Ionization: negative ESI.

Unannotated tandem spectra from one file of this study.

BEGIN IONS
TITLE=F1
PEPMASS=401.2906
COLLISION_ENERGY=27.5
59.0125 100
121.0284 18
102.0549 5
341.2704 5
313.0723 4
60.0159 2
319.2304 2
225.0556 1
357.0614 1
305.2482 1
78.9580 1
97.0651 1
96.9594 1
281.2506 1
END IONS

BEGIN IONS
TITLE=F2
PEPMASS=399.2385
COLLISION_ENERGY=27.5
71.0125 100
101.0232 70
59.0125 65
89.0232 41
113.0233 40
85.0282 39
161.0446 27
73.0282 27
399.2387 22
119.0339 18
83.0126 14
99.0076 11
159.0290 7
95.0126 7
55.0176 6
57.0332 6
72.9919 5
327.0139 4
87.0074 4
143.0341 4
58.0047 3
111.0077 2
179.0555 2
97.0284 2
72.0160 2
102.0267 2
131.0340 2
125.0234 2
75.0075 1
69.0332 1
129.0185 1
86.0315 1
149.0444 1
205.0348 1
END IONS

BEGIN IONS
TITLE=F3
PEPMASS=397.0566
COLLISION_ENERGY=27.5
299.9908 100
397.0562 94
270.9883 63
298.9832 47
242.9931 17
59.0125 10
300.9945 8
71.0125 7
101.0231 6
271.9923 6
214.9980 5
89.0230 4
244.0004 4
216.0058 4
96.9590 3
200.0102 3
70.1000 3
113.0230 3
161.0446 2
217.0033 2
73.0282 2
160.0162 2
282.9877 2
187.0037 1
85.0282 1
172.0158 1
188.0100 1
159.0077 1
199.0036 1
232.9765 1
79.9561 1
220.8573 1
END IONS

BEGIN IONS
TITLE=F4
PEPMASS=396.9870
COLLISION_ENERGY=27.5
317.0300 100
151.0027 34
178.9978 25
137.0234 21
396.9865 14
318.0331 8
107.0127 8
109.0284 7
169.0134 4
65.0019 4
83.0124 3
63.0227 2
125.0232 2
192.0052 2
165.0185 2
193.0138 2
271.0250 1
152.0067 1
180.0011 1
163.0028 1
END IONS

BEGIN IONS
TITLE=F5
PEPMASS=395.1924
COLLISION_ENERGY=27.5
263.1497 100
71.0125 84
101.0232 73
59.0125 71
395.1920 60
89.0231 38
85.0282 36
131.0339 28
73.0282 23
113.0233 22
161.0446 17
83.0126 16
149.0445 10
99.0075 10
111.0077 8
264.1534 7
87.0075 6
233.0668 6
55.0176 6
72.9918 6
57.0332 5
125.0233 5
95.0124 5
143.0339 4
97.0283 3
159.0293 3
58.0047 3
129.0181 3
69.0332 2
85.9998 2
102.0267 2
205.0342 2
307.1400 1
75.0074 1
191.0556 1
60.0158 1
END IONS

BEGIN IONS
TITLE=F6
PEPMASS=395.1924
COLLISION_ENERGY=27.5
263.1498 100
101.0232 70
71.0125 69
395.1920 62
59.0125 60
89.0232 36
85.0282 30
131.0340 27
113.0233 23
73.0282 19
161.0446 18
83.0126 15
149.0446 11
99.0076 9
264.1533 7
111.0077 7
55.0175 5
72.9918 5
233.0660 5
125.0235 5
57.0333 4
143.0338 4
159.0293 4
87.0074 4
95.0127 4
58.0047 3
97.0283 3
69.0332 2
129.0183 2
102.0266 2
115.0390 2
191.0551 1
307.1408 1
75.0077 1
85.9996 1
119.0337 1
END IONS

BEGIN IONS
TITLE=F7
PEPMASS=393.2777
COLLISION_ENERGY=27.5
69.5967 100
98.1983 37
69.6009 30
81.0447 19
105.1328 17
79.1988 17
138.8213 16
58.3668 15
END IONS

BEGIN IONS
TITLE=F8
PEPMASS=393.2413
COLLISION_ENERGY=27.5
59.0125 100
112.9361 70
79.9560 57
183.1379 38
125.0232 36
169.0133 35
209.1172 23
80.9638 22
341.0730 21
96.9587 17
71.0124 16
87.0440 15
101.0232 15
89.0232 14
217.0031 13
170.0316 12
53.9255 11
276.9271 11
363.4283 11
END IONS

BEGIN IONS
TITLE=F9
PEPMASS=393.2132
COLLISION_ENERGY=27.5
59.0125 100
89.0231 12
71.0125 8
119.0339 4
101.0231 4
113.0232 4
179.0558 1
60.0159 1
169.0140 1
143.0343 1
END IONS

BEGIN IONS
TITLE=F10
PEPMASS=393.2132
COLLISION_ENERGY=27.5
59.0125 100
89.0232 12
71.0125 8
119.0339 5
101.0232 4
113.0232 3
179.0559 2
85.0284 1
60.0158 1
END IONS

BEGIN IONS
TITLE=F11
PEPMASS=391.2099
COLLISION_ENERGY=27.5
171.1017 100
233.1155 67
197.1175 47
59.0125 42
309.2071 40
137.0961 33
207.0997 26
193.0839 16
291.1963 15
313.1782 15
267.1089 14
111.0804 13
217.0025 13
119.0855 12
391.2081 11
293.1239 11
201.1122 9
215.1049 7
69.0333 6
172.1049 5
331.1870 5
310.2096 5
225.0975 5
165.1274 5
219.0990 4
273.1862 4
147.1167 4
234.1191 4
169.1227 3
211.1332 3
251.1132 3
135.0807 2
139.1114 2
179.1051 2
57.0331 2
223.1179 2
END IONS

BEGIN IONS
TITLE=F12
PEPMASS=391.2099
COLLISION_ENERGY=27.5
197.1176 100
219.0996 90
309.2068 84
233.1155 48
59.0125 48
111.0804 47
331.1887 33
291.1964 20
293.1244 20
251.1134 15
211.1330 11
310.2103 9
169.1223 9
151.1118 8
165.1277 7
198.1216 7
199.1331 6
332.1925 6
375.1784 5
220.1029 5
215.1045 5
263.2013 5
217.0020 4
249.1340 4
99.9246 4
265.1792 3
313.1794 3
234.1181 3
69.0333 3
292.1994 3
109.0647 3
323.0594 3
127.0751 3
171.1013 3
153.1275 3
287.1624 3
END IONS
